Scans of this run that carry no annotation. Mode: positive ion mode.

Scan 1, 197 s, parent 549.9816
MAJOR (above 20% of base peak): 133.0859 / 177.1131 / 89.0612 / 221.1388
MINOR (below 20%): 174.0746 / 283.1716 / 144.0793 / 393.2020 / 391.1909 / 166.0879 / 321.1180 / 349.1819 / 494.0034 / 437.2415 / 178.1185 / 525.2917 / 199.0968 / 347.1631 / 435.2132 / 210.1126 / 134.0871 / 375.2071 / 243.1244 / 102.0689 / 331.1592 / 481.2784 / 152.0632 / 177.0885

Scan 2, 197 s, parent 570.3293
MAJOR (above 20% of base peak): 133.0863 / 177.1132 / 144.0782 / 188.1033 / 166.0894 / 221.1374 / 89.0599
MINOR (below 20%): 174.0726 / 196.0882 / 251.0829 / 210.1167 / 283.1714 / 254.1394 / 277.0953

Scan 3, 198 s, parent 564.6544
MAJOR (above 20% of base peak): 133.0871 / 177.1133 / 89.0599 / 221.1409
MINOR (below 20%): 166.0888 / 196.0885 / 144.0790 / 178.1187 / 283.1773 / 174.0730 / 435.2163 / 199.0972 / 525.2901 / 393.2085 / 437.2308 / 251.0819 / 391.1912 / 188.1002 / 102.0687 / 331.1660 / 243.1176 / 152.0586 / 481.2574 / 210.1180 / 239.1510 / 507.2730 / 134.0916 / 349.1825

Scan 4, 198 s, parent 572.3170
MAJOR (above 20% of base peak): 572.3121 / 177.1114 / 133.0875 / 570.3087 / 569.9719 / 570.6447 / 144.0779
MINOR (below 20%): 166.0908 / 283.1733 / 221.1388 / 188.0994 / 232.1324 / 251.0838 / 277.0954 / 569.3113 / 89.0604 / 435.2184 / 254.1412 / 210.1145 / 204.0717

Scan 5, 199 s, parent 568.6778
MAJOR (above 20% of base peak): 133.0863 / 177.1133 / 89.0601
MINOR (below 20%): 221.1391 / 525.2921 / 437.2398 / 251.0838 / 283.1743 / 134.0884 / 188.1031 / 124.0814 / 239.1496 / 463.2562 / 146.0960 / 347.1707 / 102.0665 / 419.2203 / 435.2121 / 243.1229 / 393.2078 / 365.1492 / 199.0906 / 131.0695 / 168.1060 / 207.0576 / 349.1798 / 481.2636 / 523.2690

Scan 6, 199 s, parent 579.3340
MAJOR (above 20% of base peak): 177.1126 / 133.0861 / 89.0601 / 144.0788 / 221.1392 / 188.1024
MINOR (below 20%): 166.0871 / 283.1720 / 481.2623 / 196.0856 / 375.1965 / 437.2359 / 239.1532 / 569.3090 / 178.1133 / 393.2117 / 525.2831 / 199.0927 / 287.1511 / 265.1624 / 174.0717 / 463.2460 / 210.1141 / 113.0590 / 271.0626 / 139.0511 / 102.0672 / 435.2228

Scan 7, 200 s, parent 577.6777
MAJOR (above 20% of base peak): 133.0863 / 177.1135 / 221.1382
MINOR (below 20%): 89.0587 / 283.1720 / 569.3133 / 349.1828 / 188.1036 / 393.2050 / 437.2287 / 525.2930 / 265.1620 / 155.1005 / 175.0952 / 131.0699 / 481.2564 / 199.0960 / 87.0430 / 166.0885 / 435.2183 / 144.0791 / 331.1751 / 391.1874 / 233.0734 / 174.0772 / 375.1880 / 309.1948 / 102.0685

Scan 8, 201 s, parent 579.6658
MAJOR (above 20% of base peak): 133.0851 / 177.1117 / 89.0606 / 221.1389 / 102.0668
MINOR (below 20%): 134.0887 / 199.0971 / 144.0744 / 124.0810 / 87.0414 / 339.2187 / 175.0984 / 146.0932 / 569.3102 / 283.1732 / 375.1964 / 525.2869 / 393.2161 / 157.0884 / 349.1757 / 131.0700 / 239.1524 / 159.1063 / 551.3012 / 166.0932 / 219.1246 / 219.1012 / 287.1386

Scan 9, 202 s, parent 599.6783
MAJOR (above 20% of base peak): 133.0864 / 177.1133 / 144.0777 / 188.1042 / 166.0910 / 221.1342
MINOR (below 20%): 210.1183 / 283.1740 / 375.2018 / 89.0592 / 251.0834 / 232.1317

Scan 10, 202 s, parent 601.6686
MAJOR (above 20% of base peak): 133.0867 / 177.1119 / 601.6675 / 221.1363 / 166.0917 / 144.0775 / 89.0593 / 283.1712
MINOR (below 20%): 599.6646 / 599.3253 / 210.1180 / 188.1019 / 146.0930 / 481.2559 / 339.2164 / 265.1611 / 600.0522 / 287.1425 / 331.1583 / 232.1285

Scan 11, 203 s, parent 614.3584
MAJOR (above 20% of base peak): 177.1124 / 133.0868 / 188.1027 / 144.0778 / 221.1369 / 166.0911 / 199.0932 / 283.1748
MINOR (below 20%): 232.1308 / 89.0586 / 204.0744 / 287.1449 / 168.1104 / 131.0676 / 525.2802 / 243.1200 / 331.1713 / 277.0949 / 254.1420 / 569.3109 / 210.1131 / 175.0961 / 558.0199

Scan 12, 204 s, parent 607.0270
MAJOR (above 20% of base peak): 133.0867 / 177.1129 / 89.0590 / 144.0773 / 221.1367
MINOR (below 20%): 481.2552 / 188.1035 / 375.1931 / 283.1681 / 265.1628 / 393.2093 / 166.0924 / 595.3369 / 175.0953 / 239.1506 / 569.3115 / 131.0689 / 174.0808 / 134.0895 / 178.1151 / 199.0950 / 218.1025 / 232.1317 / 419.2350 / 437.2360 / 463.2461 / 479.2379 / 222.1456

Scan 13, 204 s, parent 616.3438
MAJOR (above 20% of base peak): 616.3406 / 133.0869 / 177.1123
MINOR (below 20%): 166.0951 / 188.1028 / 144.0802 / 614.0019 / 210.1176 / 221.1366 / 614.6641 / 89.0611 / 614.3348 / 283.1763 / 331.1740 / 613.3346 / 138.0330 / 243.1206 / 199.0899 / 160.0464 / 232.1302 / 569.3147 / 254.1414

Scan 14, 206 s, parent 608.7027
MAJOR (above 20% of base peak): 133.0870 / 177.1121 / 89.0597 / 221.1398 / 124.0792
MINOR (below 20%): 102.0672 / 180.1016 / 283.1736 / 87.0465 / 117.0945 / 134.0884 / 80.0553 / 178.1169 / 301.0605 / 239.1465 / 188.1010 / 303.1691 / 435.2114 / 175.1013 / 181.1091 / 605.1808 / 88.0462 / 463.2327 / 113.0675 / 256.9312 / 511.1102 / 309.0871

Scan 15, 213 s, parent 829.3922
MAJOR (above 20% of base peak): 250.1547
MINOR (below 20%): 338.1843 / 251.1570 / 310.1920 / 356.1960 / 474.1983 / 723.3569 / 339.1822 / 312.2032 / 293.1290 / 146.0619

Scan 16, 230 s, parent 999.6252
MAJOR (above 20% of base peak): 437.3055 / 187.1503 / 201.1659 / 235.1338 / 391.3001 / 455.3155 / 453.3009 / 438.3058 / 189.1647 / 481.2939 / 419.2922 / 409.3095 / 203.1796 / 191.1439 / 435.2865
MINOR (below 20%): 247.1687 / 392.3019 / 471.3144 / 451.2869 / 189.1304 / 173.1336 / 454.3010 / 185.1322 / 119.0888 / 393.3144 / 482.2995 / 389.2817 / 407.2980

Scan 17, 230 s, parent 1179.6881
MAJOR (above 20% of base peak): 437.3051 / 455.3155 / 391.2999 / 453.3015 / 481.2943 / 419.2919 / 187.1491 / 409.3085 / 438.3059 / 456.3160 / 471.3105
MINOR (below 20%): 454.3033 / 235.1351 / 201.1642 / 499.3020 / 435.2903 / 483.3090 / 451.2843 / 259.1717 / 274.0926 / 465.2972 / 482.3008 / 213.1638 / 247.1674 / 203.1795 / 249.1523 / 473.3240 / 469.2913

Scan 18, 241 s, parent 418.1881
MAJOR (above 20% of base peak): 244.0989 / 289.1322 / 130.0671
MINOR (below 20%): 290.1348 / 245.1009 / 145.1040 / 225.1643 / 173.1339 / 169.1048 / 383.2985 / 213.1711 / 227.1846 / 365.2879 / 199.1473 / 243.0859

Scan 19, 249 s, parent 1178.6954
MAJOR (above 20% of base peak): 274.0935 / 204.0876 / 292.1038 / 186.0769 / 217.0829 / 144.0677 / 275.0976
MINOR (below 20%): 126.0545 / 189.0909 / 138.0544 / 197.0458 / 256.0844 / 161.0915 / 201.0864 / 245.0790 / 196.0593 / 288.1168 / 167.0370 / 417.1586 / 1097.5988 / 1098.6045 / 366.1408 / 215.0537 / 284.1286 / 474.1813 / 514.1702 / 171.0733 / 293.1106

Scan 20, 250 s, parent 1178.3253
MAJOR (above 20% of base peak): 274.0932 / 204.0880 / 292.1028 / 217.0834 / 186.0782 / 126.0559
MINOR (below 20%): 167.0335 / 288.1181 / 197.0446 / 138.0564 / 189.0906 / 144.0638 / 161.0931 / 256.0845 / 275.0960 / 205.0920 / 171.1132 / 514.1844 / 179.0340 / 187.0767 / 366.1379 / 129.1048 / 232.0796 / 1098.6329 / 417.1671 / 168.0674 / 1097.5952 / 201.0863

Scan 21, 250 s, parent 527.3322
MAJOR (above 20% of base peak): 527.3333
MINOR (below 20%): 455.2915 / 427.2632 / 255.2107 / 201.1624 / 116.0744 / 472.9935 / 473.2860 / 184.0762 / 241.1925 / 279.1533 / 203.1501 / 211.0618 / 233.1438 / 353.2234 / 375.2681 / 490.3300 / 410.3193

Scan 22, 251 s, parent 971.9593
MAJOR (above 20% of base peak): 274.0925 / 292.1025 / 126.0558 / 189.0874 / 197.0455 / 217.0825 / 204.0878 / 173.0933
MINOR (below 20%): 186.0741 / 167.0324 / 201.0877 / 201.1279 / 138.0581 / 275.0967 / 179.0346 / 196.0694 / 256.0862 / 315.1653 / 214.0718 / 159.0782 / 215.0539 / 173.1273 / 155.0706 / 121.0312 / 129.1016 / 227.0773 / 256.1341 / 288.1171

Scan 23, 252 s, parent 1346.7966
MAJOR (above 20% of base peak): 274.0924 / 204.0883 / 186.0776 / 292.1031
MINOR (below 20%): 275.0981 / 217.0834 / 126.0541 / 144.0648 / 167.0345 / 168.0656 / 138.0561 / 197.0447 / 121.0291 / 129.1030 / 366.1401 / 187.0828 / 288.1185 / 256.0792 / 215.0569 / 1098.5939 / 214.0719 / 189.0883 / 603.2303 / 136.0780 / 120.0819 / 139.0584 / 201.1282 / 417.1604

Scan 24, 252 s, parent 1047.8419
MAJOR (above 20% of base peak): 274.0932 / 204.0880 / 186.0762 / 217.0832 / 189.0866 / 126.0540 / 292.1040
MINOR (below 20%): 144.0659 / 167.0377 / 138.0553 / 288.1213 / 197.0460 / 168.0686 / 256.0865 / 161.0942 / 179.0333 / 129.1043 / 201.1253 / 316.1142 / 385.1316 / 121.0307 / 205.0902 / 275.0969 / 232.0813 / 190.0917 / 173.0928 / 173.1259 / 215.0540

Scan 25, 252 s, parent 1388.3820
MAJOR (above 20% of base peak): 274.0921 / 204.0861 / 292.1020 / 186.0770
MINOR (below 20%): 275.0946 / 126.0551 / 256.0799 / 138.0569 / 217.0811 / 197.0461 / 288.1224 / 366.1346 / 189.0868 / 167.0343 / 168.0654 / 110.0728 / 198.0471 / 603.2275 / 214.0640 / 144.0685 / 179.0386

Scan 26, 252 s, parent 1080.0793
MAJOR (above 20% of base peak): 274.0907 / 204.0879 / 292.1032 / 186.0764
MINOR (below 20%): 217.0829 / 126.0556 / 167.0358 / 197.0453 / 144.0677 / 275.0974 / 138.0552 / 189.0875 / 256.0826 / 316.1145 / 288.1153 / 196.0606 / 168.0658 / 120.0804 / 232.0795 / 532.1902 / 179.0344 / 215.0562 / 151.0399 / 293.1059 / 154.0505 / 205.0907 / 385.1461

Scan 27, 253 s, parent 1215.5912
MAJOR (above 20% of base peak): 274.0917 / 204.0874 / 292.1011 / 186.0766
MINOR (below 20%): 275.0966 / 189.0882 / 217.0839 / 167.0360 / 197.0466 / 256.0801 / 126.0560 / 288.1231 / 144.0647 / 138.0553 / 417.1615 / 168.0674 / 129.1029 / 232.0797 / 215.0575 / 179.0338 / 151.0413 / 293.1059 / 316.1151

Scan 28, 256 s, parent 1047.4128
MAJOR (above 20% of base peak): 274.0934 / 204.0885 / 217.0836 / 189.0887 / 292.1036 / 186.0786 / 144.0665 / 167.0352
MINOR (below 20%): 138.0562 / 126.0557 / 288.1211 / 161.0936 / 275.0941 / 256.0830 / 197.0458 / 168.0678 / 201.1262 / 201.0874 / 154.0547 / 366.1418 / 187.0824 / 179.0374 / 316.1195 / 159.0938 / 417.1615 / 196.0626 / 514.1856 / 232.0874

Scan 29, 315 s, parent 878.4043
MAJOR (above 20% of base peak): 308.1271
MINOR (below 20%): 309.1305 / 129.1011 / 120.0813

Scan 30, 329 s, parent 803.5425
MAJOR (above 20% of base peak): 413.2638 / 414.2691
MINOR (below 20%): 129.1048 / 120.0806 / 159.0939 / 240.1275 / 169.1016 / 130.0638 / 249.1251 / 415.2759 / 170.0554 / 217.0868 / 638.3285 / 410.2100 / 181.0828 / 160.0975 / 622.0178 / 466.2632 / 453.1878 / 110.0743 / 462.2278 / 491.1440

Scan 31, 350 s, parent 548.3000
MAJOR (above 20% of base peak): 548.2948
MINOR (below 20%): 431.2132 / 104.1096 / 530.2874 / 512.2831 / 531.2945 / 432.2193 / 161.1246 / 285.2587 / 113.9535

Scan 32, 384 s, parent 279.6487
MAJOR (above 20% of base peak): 184.0744 / 125.0017 / 216.9814 / 181.0276 / 190.9640
MINOR (below 20%): 136.9309 / 162.9503 / 104.1069 / 149.0139 / 240.1001 / 198.9665 / 166.0636 / 110.9757 / 98.9809 / 172.9515 / 154.9406 / 86.0947 / 180.9590 / 118.9216 / 228.9799 / 244.0240 / 201.9286 / 239.0931 / 179.0286 / 185.0785 / 214.9700 / 241.1021 / 234.1289

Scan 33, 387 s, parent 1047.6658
MAJOR (above 20% of base peak): 184.0746 / 520.3405
MINOR (below 20%): 521.3451 / 104.1068 / 185.0734

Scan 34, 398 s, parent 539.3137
MAJOR (above 20% of base peak): 483.2479 / 104.1076
MINOR (below 20%): 337.2739 / 146.9834 / 502.3290 / 473.1981 / 337.2047 / 184.0746 / 484.2527 / 240.1003

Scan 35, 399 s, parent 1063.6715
MAJOR (above 20% of base peak): 520.3392 / 544.3395 / 184.0743 / 542.3219 / 104.1079 / 545.3423 / 521.3422 / 483.2491
MINOR (below 20%): 1063.6730 / 543.3254 / 502.3285 / 484.2521 / 546.3464 / 526.3287 / 1061.6611 / 522.3464

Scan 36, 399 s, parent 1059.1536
MAJOR (above 20% of base peak): 542.3215 / 520.3395 / 544.3398 / 104.1078 / 483.2482 / 184.0745 / 543.3245
MINOR (below 20%): 484.2530 / 521.3371 / 502.3297 / 534.3583 / 545.3401

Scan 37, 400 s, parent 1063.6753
MAJOR (above 20% of base peak): 520.3398 / 544.3397 / 184.0752 / 104.1076 / 545.3434 / 521.3426
MINOR (below 20%): 1063.6792 / 542.3180 / 483.2462 / 502.3333 / 522.3419 / 546.3490 / 566.3203

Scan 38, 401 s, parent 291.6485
MAJOR (above 20% of base peak): 184.0735 / 216.9800 / 104.1087 / 190.9637 / 198.9696
MINOR (below 20%): 112.9912 / 172.9521 / 162.9473 / 228.9794 / 149.0154 / 192.9590 / 131.0031 / 124.9985 / 180.9606 / 136.9315 / 154.9439 / 210.9674 / 86.0935 / 254.9944 / 91.0510 / 244.0242 / 218.9790 / 129.0754

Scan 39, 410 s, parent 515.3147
MAJOR (above 20% of base peak): 313.2743 / 146.9831 / 459.2471 / 240.1021
MINOR (below 20%): 104.1090 / 184.0758 / 314.2780 / 257.2484 / 239.2367 / 216.9808

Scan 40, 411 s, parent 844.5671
MAJOR (above 20% of base peak): 518.3187 / 459.2480 / 146.9833 / 519.3226 / 313.2733
MINOR (below 20%): 460.2497 / 184.0746 / 520.3236 / 314.2805 / 461.2522

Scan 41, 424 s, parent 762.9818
MAJOR (above 20% of base peak): 104.1082 / 459.2482 / 518.3221
MINOR (below 20%): 478.3303 / 184.0741 / 496.3385 / 515.3142 / 313.2761 / 515.8171 / 460.2546 / 519.3245 / 762.9771 / 478.2594 / 479.3328 / 105.1129 / 497.3449

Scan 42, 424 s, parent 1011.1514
MAJOR (above 20% of base peak): 518.3210 / 104.1081 / 459.2483
MINOR (below 20%): 519.3249 / 460.2519 / 510.3557 / 515.3130

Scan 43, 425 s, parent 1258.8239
MAJOR (above 20% of base peak): 104.1075 / 518.3217 / 1011.1539 / 1010.6527 / 1013.6568 / 519.3240 / 510.3550 / 1011.6544
MINOR (below 20%): 459.2466 / 762.9818 / 763.4791 / 496.3390 / 1014.6580 / 515.3126 / 1012.1621 / 926.5219 / 511.3588 / 1258.8280 / 763.9861 / 515.8195 / 497.3435 / 460.2518

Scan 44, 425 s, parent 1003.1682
MAJOR (above 20% of base peak): 496.3391 / 518.3214 / 184.0751 / 459.2484 / 497.3434 / 104.1076 / 519.3232
MINOR (below 20%): 991.6727 / 498.3477 / 460.2556 / 478.3289 / 992.6730 / 510.3547

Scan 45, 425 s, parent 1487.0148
MAJOR (above 20% of base peak): 496.3397 / 991.6731 / 497.3411 / 992.6769
MINOR (below 20%): 184.0742 / 104.1079 / 993.6787

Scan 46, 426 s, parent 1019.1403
MAJOR (above 20% of base peak): 496.3397 / 104.1077 / 184.0742 / 497.3412
MINOR (below 20%): 518.3206 / 519.3228 / 520.3266 / 478.3302 / 460.2497 / 459.2502 / 673.2394 / 498.3451 / 653.3585 / 991.6760 / 461.2562 / 550.2590 / 1015.6643

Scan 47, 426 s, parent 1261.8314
MAJOR (above 20% of base peak): 518.3215 / 104.1082 / 496.3393 / 519.3250
MINOR (below 20%): 1013.6560 / 459.2474 / 510.3522 / 497.3413 / 1014.6594 / 184.0755 / 105.1109 / 520.3231 / 460.2509

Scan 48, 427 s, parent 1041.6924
MAJOR (above 20% of base peak): 496.3401 / 546.3547 / 184.0738 / 104.1073 / 547.3602 / 497.3408 / 518.3198
MINOR (below 20%): 1041.6863 / 459.2462 / 519.3239 / 568.3394 / 498.3509 / 185.0778 / 528.3497

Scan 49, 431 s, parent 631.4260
MAJOR (above 20% of base peak): 335.1901 / 353.1991 / 317.1824
MINOR (below 20%): 336.1959 / 354.1997 / 333.2416

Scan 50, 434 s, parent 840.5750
MAJOR (above 20% of base peak): 544.3353 / 485.2618 / 146.9836 / 545.3399
MINOR (below 20%): 184.0747 / 339.2872 / 486.2601 / 546.3378 / 104.1068 / 487.2762 / 291.9921 / 519.3207 / 155.0762

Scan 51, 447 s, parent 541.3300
MAJOR (above 20% of base peak): 485.2637 / 104.1076 / 339.2886
MINOR (below 20%): 146.9829 / 504.3444 / 184.0754 / 475.2122 / 486.2681 / 216.9798 / 339.2183 / 240.1003 / 86.0980 / 144.0807

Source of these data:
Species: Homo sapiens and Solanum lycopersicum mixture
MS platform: maXis
Study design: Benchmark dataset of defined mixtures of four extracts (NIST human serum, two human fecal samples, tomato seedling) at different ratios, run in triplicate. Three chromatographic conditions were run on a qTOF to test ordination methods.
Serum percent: 75
Material: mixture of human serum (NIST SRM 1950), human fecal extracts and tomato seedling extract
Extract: 70/30 methanol/water, SPE Oasis HLB
Study: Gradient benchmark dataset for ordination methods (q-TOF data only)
